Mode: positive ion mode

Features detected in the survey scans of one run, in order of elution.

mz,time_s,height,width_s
289.626,693,7.1e0,4
392.180,693,7.1e0,6
110.022,693,3.6e1,6
558.183,693,2.2e1,6
553.263,693,6.1e0,5
576.267,694,9.1e0,3
114.018,694,7.1e0,7
144.990,694,9.7e0,4
597.300,695,3.2e1,6
480.302,695,2.6e1,6
392.194,695,7.1e0,4
111.983,695,1.6e1,21
284.912,695,1.1e1,4
488.263,696,3.9e1,6
128.955,696,3.1e1,20
580.281,696,2.8e1,4
538.280,696,1.4e1,4
125.970,697,1.1e1,9
567.718,697,6.6e0,5
143.964,698,3.8e1,12
560.198,698,1.7e1,7
100.013,698,1.7e1,15
153.983,698,1.1e1,4
115.967,698,2.9e1,14
139.992,699,4.7e1,6
140.964,699,1.7e1,5
287.632,699,1.6e1,5
332.338,699,3.7e1,5
184.985,699,3.7e1,4
336.261,699,2.9e1,6
619.269,699,2.4e1,5
568.231,700,2.8e1,6
537.313,700,2.7e1,5
241.889,700,3.6e1,5
140.997,700,2.1e1,5
580.294,701,2.0e1,6
114.016,701,8.4e0,4
507.282,702,3.7e1,5
182.977,702,3.7e1,6
112.519,702,2.8e1,34
471.261,702,2.6e1,3
117.965,702,1.3e1,8
141.003,703,2.0e1,6
110.021,703,3.6e1,4
532.354,703,2.1e1,6
126.966,703,7.1e0,3
261.225,705,2.9e1,6
350.167,705,9.1e0,3
196.006,705,6.1e0,4
130.972,705,2.9e1,4
101.011,705,9.1e0,8
101.078,705,7.1e0,3
108.964,706,8.1e0,3
186.961,707,4.4e1,5
126.973,707,9.1e0,4
455.312,707,8.1e0,6
101.508,707,1.1e1,2
102.030,708,7.1e0,5
241.887,708,4.0e1,3
597.314,708,2.7e1,7
145.952,708,2.0e1,5
126.960,708,9.3e0,3
660.503,708,6.1e0,4
332.339,709,2.8e1,3
433.244,709,1.8e1,4
100.012,709,1.8e1,15
171.989,709,8.0e0,5
130.970,710,3.4e1,7
149.993,710,6.1e0,5
100.510,710,4.5e1,90
128.955,710,3.5e1,14
115.970,710,2.8e1,7
114.970,710,8.1e0,3
507.276,711,2.4e1,6
101.505,711,6.1e0,6
241.891,711,4.3e1,3
616.466,712,1.5e1,9
371.272,712,7.1e0,4
153.992,712,9.9e0,3
149.956,712,7.1e0,2
572.446,713,3.4e1,6
124.961,713,9.1e0,5
100.959,713,6.1e0,2
471.244,713,1.9e1,4
282.917,713,1.1e1,4
284.920,714,1.2e1,8
139.991,714,5.1e1,13
280.239,714,1.2e1,5
140.997,715,2.9e1,8
171.997,715,7.1e0,3
313.239,715,4.8e1,4
485.398,715,3.2e1,4
113.019,715,1.8e1,5
416.315,715,9.2e0,3
467.360,716,3.4e1,5
182.978,716,5.0e1,3
137.976,716,2.2e1,3
169.982,716,1.2e1,5
101.012,716,9.1e0,7
411.357,717,2.9e1,5
572.458,717,2.4e1,3
468.388,717,2.7e1,6
201.010,717,8.1e0,3
424.369,718,4.4e1,4
145.958,718,2.2e1,7
507.276,718,1.7e1,6
163.990,718,6.1e0,4
597.314,718,3.0e1,8
101.075,718,8.1e0,4
184.989,719,4.8e1,13
196.006,719,7.1e0,4
130.014,719,7.1e0,6
485.393,719,2.6e1,8
112.965,719,1.4e1,10
110.522,719,1.1e1,6
178.993,719,1.1e1,4
598.330,719,8.1e0,5
241.890,720,4.3e1,4
459.328,720,2.8e1,8
111.982,720,1.5e1,3
114.976,720,8.6e0,8
187.957,720,7.1e0,4
367.334,720,1.6e1,5
101.009,720,9.0e0,6
101.507,720,7.1e0,4
186.963,721,4.2e1,3
143.963,721,4.0e1,17
371.282,721,2.9e1,4
223.986,721,2.0e1,5
142.960,721,7.1e0,4
130.014,721,7.1e0,6
158.011,721,6.1e0,3
183.976,721,6.1e0,6
277.190,722,3.4e1,5
130.970,722,2.7e1,7
115.966,722,2.6e1,12
352.319,722,2.2e1,7
471.243,722,1.6e1,4
277.184,722,3.2e1,5
112.517,722,2.4e1,4
467.371,723,2.5e1,6
542.432,723,2.1e1,4
297.155,723,1.0e1,5
518.325,723,9.1e0,4
597.301,724,2.5e1,3
143.961,724,3.9e1,6
327.258,724,2.2e1,4
298.144,724,1.0e1,4
242.885,724,9.1e0,5
161.103,724,7.1e0,6
284.920,725,1.5e1,12
305.278,725,1.3e1,4
169.984,725,1.1e1,5
303.890,725,8.1e0,4
184.985,725,4.6e1,3
111.522,725,4.1e1,40
128.953,726,2.8e1,4
223.993,726,2.1e1,4
140.955,726,1.7e1,4
196.003,726,9.8e0,5
276.631,726,8.1e0,6
371.285,726,4.6e1,5
349.301,726,4.1e1,13
112.522,726,1.7e1,3
109.022,726,6.1e0,5
241.886,727,3.7e1,5
467.362,727,2.4e1,4
532.392,727,1.2e1,7
261.232,727,9.1e0,8
489.340,727,4.1e1,8
165.984,727,2.2e1,10
441.365,727,1.8e1,7
424.356,728,2.9e1,6
340.356,728,1.3e1,5
159.965,728,1.3e1,3
245.881,728,9.1e0,3
468.388,728,2.3e1,6
437.366,728,1.7e1,6
449.297,729,2.5e1,4
243.888,729,2.2e1,8
137.972,729,1.3e1,4
151.984,729,6.1e0,3
459.336,729,3.0e1,6
511.388,729,9.1e0,6
651.228,729,7.1e0,3
371.279,730,3.6e1,8
113.018,730,3.1e1,13
533.381,730,1.9e1,4
425.369,730,9.1e0,4
523.372,730,4.5e1,5
489.354,730,2.9e1,4
115.968,730,2.4e1,5
433.243,730,1.9e1,4
595.270,730,8.1e0,5
242.890,731,9.1e0,6
114.013,731,7.1e0,4
446.315,731,2.1e1,3
358.264,731,2.0e1,4
480.318,731,1.2e1,3
411.352,732,1.4e1,4
